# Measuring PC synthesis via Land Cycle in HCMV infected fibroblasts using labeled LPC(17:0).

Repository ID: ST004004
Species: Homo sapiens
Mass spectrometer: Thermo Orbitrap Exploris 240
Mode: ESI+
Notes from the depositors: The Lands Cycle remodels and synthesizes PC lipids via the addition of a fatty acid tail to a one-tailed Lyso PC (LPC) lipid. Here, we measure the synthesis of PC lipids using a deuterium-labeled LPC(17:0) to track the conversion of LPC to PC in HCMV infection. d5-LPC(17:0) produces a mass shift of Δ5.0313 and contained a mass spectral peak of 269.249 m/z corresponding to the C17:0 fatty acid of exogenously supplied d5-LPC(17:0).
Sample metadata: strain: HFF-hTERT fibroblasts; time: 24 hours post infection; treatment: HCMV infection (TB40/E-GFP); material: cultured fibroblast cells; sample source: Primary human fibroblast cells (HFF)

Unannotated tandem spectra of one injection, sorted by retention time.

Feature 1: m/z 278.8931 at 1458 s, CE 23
1. 51.903 95
2. 190.011 81
3. 205.226 97
4. 270.294 100

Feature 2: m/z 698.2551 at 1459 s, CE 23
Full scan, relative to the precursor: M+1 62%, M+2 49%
1. 186.878 35
2. 195.790 38
3. 221.084 74
4. 239.094 43
5. 295.103 100
6. 414.003 41
7. 469.733 40
8. 692.224 42

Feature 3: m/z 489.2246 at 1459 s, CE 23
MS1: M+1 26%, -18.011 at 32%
1. 65.352 8
2. 65.595 9
3. 68.611 8
4. 70.171 7
5. 70.722 8
6. 74.183 8
7. 76.315 8
8. 86.778 9
9. 93.385 8
10. 98.870 8
11. 103.717 7
12. 153.870 8
13. 184.359 8
14. 277.402 8
15. 489.225 100

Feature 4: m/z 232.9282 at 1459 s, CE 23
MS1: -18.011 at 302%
1. 153.873 100
2. 229.835 91

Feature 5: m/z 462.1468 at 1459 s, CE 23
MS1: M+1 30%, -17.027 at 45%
1. 276.831 99
2. 280.018 89
3. 316.268 87
4. 441.802 92
5. 460.323 100

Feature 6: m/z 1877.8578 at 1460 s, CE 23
1. 167.393 90
2. 194.220 93
3. 202.986 72
4. 203.497 100
5. 237.070 82
6. 244.735 80
7. 273.472 100
8. 613.209 88

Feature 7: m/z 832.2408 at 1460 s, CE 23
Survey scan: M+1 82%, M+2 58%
1. 117.033 7
2. 126.041 8
3. 128.855 7
4. 148.869 7
5. 161.820 7
6. 221.228 7
7. 225.043 9
8. 239.095 13
9. 281.052 10
10. 299.061 38
11. 355.070 100
12. 382.920 8
13. 415.037 14
14. 429.090 18
15. 439.307 8
16. 441.339 8
17. 547.597 8
18. 829.613 8

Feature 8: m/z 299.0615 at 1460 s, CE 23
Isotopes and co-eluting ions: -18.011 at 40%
1. 73.775 86
2. 75.846 98
3. 86.624 86
4. 86.805 97
5. 89.313 85
6. 92.224 91
7. 124.652 81
8. 125.403 91
9. 164.681 83
10. 208.555 100
11. 228.200 86

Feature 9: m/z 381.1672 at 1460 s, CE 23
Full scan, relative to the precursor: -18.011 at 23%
1. 93.887 6
2. 148.060 7
3. 166.980 7
4. 333.332 7
5. 381.167 100

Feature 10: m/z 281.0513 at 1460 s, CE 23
1. 60.957 40
2. 204.038 41
3. 221.816 43
4. 281.051 100

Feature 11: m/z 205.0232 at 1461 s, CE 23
1. 88.978 19
2. 156.867 12
3. 159.965 12
4. 205.023 100

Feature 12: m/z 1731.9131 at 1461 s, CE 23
1. 177.437 78
2. 180.714 82
3. 182.305 86
4. 214.910 95
5. 252.587 92
6. 273.278 85
7. 288.073 85
8. 334.305 82
9. 870.592 75
10. 935.754 87
11. 1002.828 83
12. 1445.065 88
13. 1690.040 100

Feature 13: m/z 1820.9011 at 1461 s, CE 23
1. 171.020 80
2. 172.768 80
3. 192.524 85
4. 204.434 89
5. 223.833 92
6. 917.647 88
7. 1018.065 95
8. 1617.030 100

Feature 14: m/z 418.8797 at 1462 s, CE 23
1. 68.962 78
2. 71.911 85
3. 76.049 97
4. 113.932 87
5. 153.143 100
6. 249.234 95
7. 309.354 86

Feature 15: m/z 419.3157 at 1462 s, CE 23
1. 59.008 74
2. 65.887 69
3. 88.978 100
4. 122.118 77

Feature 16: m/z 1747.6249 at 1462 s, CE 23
1. 172.927 69
2. 181.880 84
3. 184.948 86
4. 458.061 88
5. 536.170 74
6. 674.494 81
7. 808.974 76
8. 842.919 100

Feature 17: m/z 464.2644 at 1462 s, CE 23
1. 50.036 63
2. 104.144 81
3. 117.125 65
4. 155.942 74
5. 188.153 64
6. 202.066 100
7. 221.248 69
8. 257.935 75
9. 268.936 62
10. 286.126 65
11. 333.353 74
12. 395.956 78

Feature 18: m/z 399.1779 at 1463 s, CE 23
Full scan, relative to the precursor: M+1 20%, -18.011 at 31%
1. 79.056 2
2. 112.976 2
3. 213.161 3
4. 377.968 3
5. 399.178 100

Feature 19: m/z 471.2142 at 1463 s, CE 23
1. 50.906 22
2. 157.910 21
3. 181.820 22
4. 312.762 21
5. 471.216 100

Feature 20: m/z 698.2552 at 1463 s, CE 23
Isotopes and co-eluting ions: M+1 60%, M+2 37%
1. 114.011 52
2. 202.089 100
3. 269.060 56
4. 465.398 52
5. 579.949 58

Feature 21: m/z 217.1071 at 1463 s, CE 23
1. 155.070 40
2. 199.896 19
3. 212.092 18
4. 217.106 100

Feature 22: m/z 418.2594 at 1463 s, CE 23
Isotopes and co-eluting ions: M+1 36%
1. 72.019 75
2. 88.978 72
3. 92.041 74
4. 93.937 81
5. 202.066 100
6. 280.930 65
7. 350.892 83

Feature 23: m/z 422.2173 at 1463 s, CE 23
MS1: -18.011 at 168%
1. 73.932 76
2. 100.933 86
3. 188.152 78
4. 324.036 100
5. 394.731 100

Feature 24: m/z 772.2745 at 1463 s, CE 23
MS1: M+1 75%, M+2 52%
1. 100.035 54
2. 107.967 99
3. 123.012 60
4. 133.840 53
5. 202.089 100
6. 245.724 50
7. 255.080 53
8. 262.727 50
9. 363.038 54
10. 589.853 61
11. 677.629 54

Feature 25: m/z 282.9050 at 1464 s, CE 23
1. 65.006 97
2. 67.905 79
3. 82.075 100
4. 118.951 94
5. 255.161 92

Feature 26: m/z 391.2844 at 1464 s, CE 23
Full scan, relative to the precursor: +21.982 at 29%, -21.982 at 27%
1. 62.921 94
2. 252.825 85
3. 297.247 100
4. 327.847 92

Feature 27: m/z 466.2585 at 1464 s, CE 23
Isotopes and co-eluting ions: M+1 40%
1. 50.077 54
2. 76.879 61
3. 91.057 51
4. 100.059 61
5. 167.965 57
6. 187.058 55
7. 202.089 100
8. 220.920 53
9. 227.783 56
10. 303.113 55

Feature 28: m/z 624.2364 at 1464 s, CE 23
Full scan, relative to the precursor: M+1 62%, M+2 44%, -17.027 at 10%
1. 72.996 97
2. 125.839 93
3. 335.732 88
4. 584.990 91
5. 619.896 100

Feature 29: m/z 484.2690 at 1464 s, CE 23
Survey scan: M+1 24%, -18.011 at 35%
1. 113.133 89
2. 151.872 100
3. 232.770 88
4. 239.729 78

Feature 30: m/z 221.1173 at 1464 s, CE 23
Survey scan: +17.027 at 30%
1. 51.050 6
2. 82.910 5
3. 90.977 27
4. 100.991 5
5. 105.996 5
6. 221.117 100

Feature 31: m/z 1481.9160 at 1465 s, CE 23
1. 186.131 79
2. 206.235 100
3. 295.260 88
4. 322.807 96
5. 554.549 97
6. 745.943 87
7. 772.670 88
8. 823.959 78

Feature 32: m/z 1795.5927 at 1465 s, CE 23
1. 216.723 71
2. 217.981 80
3. 268.248 75
4. 345.190 86
5. 986.663 84
6. 1151.373 93
7. 1262.027 100
8. 1430.051 95
9. 1706.667 92

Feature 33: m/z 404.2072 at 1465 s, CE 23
1. 101.963 89
2. 201.968 100
3. 235.955 83
4. 377.369 83

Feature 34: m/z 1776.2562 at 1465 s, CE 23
1. 162.846 76
2. 175.871 70
3. 180.588 72
4. 185.245 75
5. 199.310 69
6. 553.792 100
7. 610.187 71
8. 613.478 81
9. 613.539 83
10. 995.588 81
11. 1211.646 83

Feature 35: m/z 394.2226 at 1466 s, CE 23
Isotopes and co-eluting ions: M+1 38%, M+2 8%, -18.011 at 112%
1. 76.934 100
2. 254.900 97
3. 283.775 99
4. 307.789 90

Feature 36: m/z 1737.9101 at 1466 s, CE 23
1. 254.753 100
2. 377.386 85
3. 442.288 84
4. 613.377 87
5. 642.022 99
6. 716.190 80
7. 724.663 94
8. 733.204 86

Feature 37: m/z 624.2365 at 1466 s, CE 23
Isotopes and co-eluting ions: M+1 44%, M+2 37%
1. 68.573 73
2. 69.468 72
3. 71.215 75
4. 75.081 77
5. 117.441 83
6. 149.762 100
7. 244.571 81
8. 522.817 92

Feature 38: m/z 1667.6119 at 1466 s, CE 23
1. 154.926 100
2. 177.951 85
3. 391.111 82
4. 441.416 95
5. 630.359 91
6. 703.241 89
7. 713.227 95
8. 771.796 78
9. 817.238 96
10. 1171.359 96

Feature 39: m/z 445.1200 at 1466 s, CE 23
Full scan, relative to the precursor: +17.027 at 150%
1. 72.081 87
2. 78.082 93
3. 79.877 90
4. 153.019 92
5. 205.152 100
6. 218.229 82
7. 285.783 96
8. 323.135 91

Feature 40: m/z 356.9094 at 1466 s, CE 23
1. 55.125 86
2. 114.323 100
3. 143.686 92
4. 227.548 91
5. 249.707 88
6. 317.473 94

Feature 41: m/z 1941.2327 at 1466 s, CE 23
1. 161.457 72
2. 179.668 87
3. 196.403 74
4. 810.481 73
5. 1305.243 88
6. 1403.101 100
7. 1775.835 81
8. 1852.506 84

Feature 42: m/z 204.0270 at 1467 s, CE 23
1. 116.838 13
2. 151.031 12
3. 204.027 100

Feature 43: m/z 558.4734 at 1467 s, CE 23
1. 164.122 68
2. 175.813 56
3. 178.037 56
4. 183.999 54
5. 201.203 68
6. 202.066 100
7. 210.234 54

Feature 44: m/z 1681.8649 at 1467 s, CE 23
1. 358.702 83
2. 609.888 84
3. 879.421 100
4. 968.002 98
5. 1249.572 91
6. 1497.955 89

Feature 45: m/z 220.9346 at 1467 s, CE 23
1. 90.977 100
2. 99.027 16
3. 128.856 16

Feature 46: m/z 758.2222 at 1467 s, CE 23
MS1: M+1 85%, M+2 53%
1. 91.057 6
2. 149.045 11
3. 167.056 11
4. 221.085 12
5. 225.043 9
6. 239.095 24
7. 281.051 30
8. 295.104 13
9. 299.062 100
10. 333.150 4
11. 355.069 36
12. 359.028 35
13. 415.036 46
14. 429.089 55
15. 475.009 5
16. 503.107 52
17. 553.731 5
18. 758.216 9

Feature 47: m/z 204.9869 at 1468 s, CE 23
1. 53.986 12
2. 70.959 12
3. 88.978 28
4. 204.987 100

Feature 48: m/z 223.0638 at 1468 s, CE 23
1. 57.085 14
2. 87.024 13
3. 109.978 12
4. 223.063 100

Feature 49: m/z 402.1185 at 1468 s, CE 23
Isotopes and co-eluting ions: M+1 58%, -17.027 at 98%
1. 65.940 100
2. 103.954 94
3. 106.846 99
4. 158.042 94
5. 375.425 97

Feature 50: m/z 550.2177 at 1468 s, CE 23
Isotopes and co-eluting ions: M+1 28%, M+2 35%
1. 82.035 45
2. 101.849 53
3. 156.946 51
4. 193.133 47
5. 202.089 100
6. 317.100 48
7. 317.804 49
8. 351.817 48

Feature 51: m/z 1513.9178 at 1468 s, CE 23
1. 189.463 84
2. 243.786 80
3. 418.992 78
4. 473.063 94
5. 553.320 90
6. 706.394 87
7. 956.813 92
8. 1276.792 100

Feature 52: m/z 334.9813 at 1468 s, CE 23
1. 67.989 64
2. 69.434 61
3. 69.656 63
4. 80.367 67
5. 94.397 66
6. 99.772 60
7. 134.632 68
8. 205.023 100
9. 264.161 73

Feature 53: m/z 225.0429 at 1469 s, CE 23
1. 86.002 37
2. 100.102 44
3. 104.141 41
4. 210.147 35
5. 225.043 100

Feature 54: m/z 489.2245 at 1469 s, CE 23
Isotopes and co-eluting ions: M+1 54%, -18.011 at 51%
1. 247.236 7
2. 296.823 7
3. 412.676 8
4. 418.995 9
5. 483.290 9
6. 489.225 100

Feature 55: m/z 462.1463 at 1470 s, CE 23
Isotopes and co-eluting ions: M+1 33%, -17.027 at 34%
1. 134.016 90
2. 152.979 88
3. 305.917 100
4. 409.288 91

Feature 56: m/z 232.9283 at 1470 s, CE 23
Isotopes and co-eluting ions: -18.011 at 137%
1. 53.907 67
2. 114.087 70
3. 122.945 100
4. 131.021 81
5. 152.008 66
6. 196.202 81
7. 232.928 89

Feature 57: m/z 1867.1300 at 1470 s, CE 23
1. 229.948 88
2. 770.396 84
3. 862.618 91
4. 1131.798 91
5. 1494.645 100
6. 1802.694 99

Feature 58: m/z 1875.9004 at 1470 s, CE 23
1. 226.781 73
2. 256.007 82
3. 269.972 73
4. 347.417 92
5. 424.709 72
6. 480.088 71
7. 647.273 85
8. 956.010 86
9. 1427.158 79
10. 1592.644 77
11. 1668.196 100

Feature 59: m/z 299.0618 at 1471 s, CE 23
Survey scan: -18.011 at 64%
1. 66.034 98
2. 225.127 100
3. 248.850 91

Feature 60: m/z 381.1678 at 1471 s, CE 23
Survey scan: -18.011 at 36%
1. 51.965 6
2. 53.051 6
3. 55.905 7
4. 69.941 6
5. 114.914 7
6. 137.986 6
7. 249.727 6
8. 314.349 6
9. 381.168 100
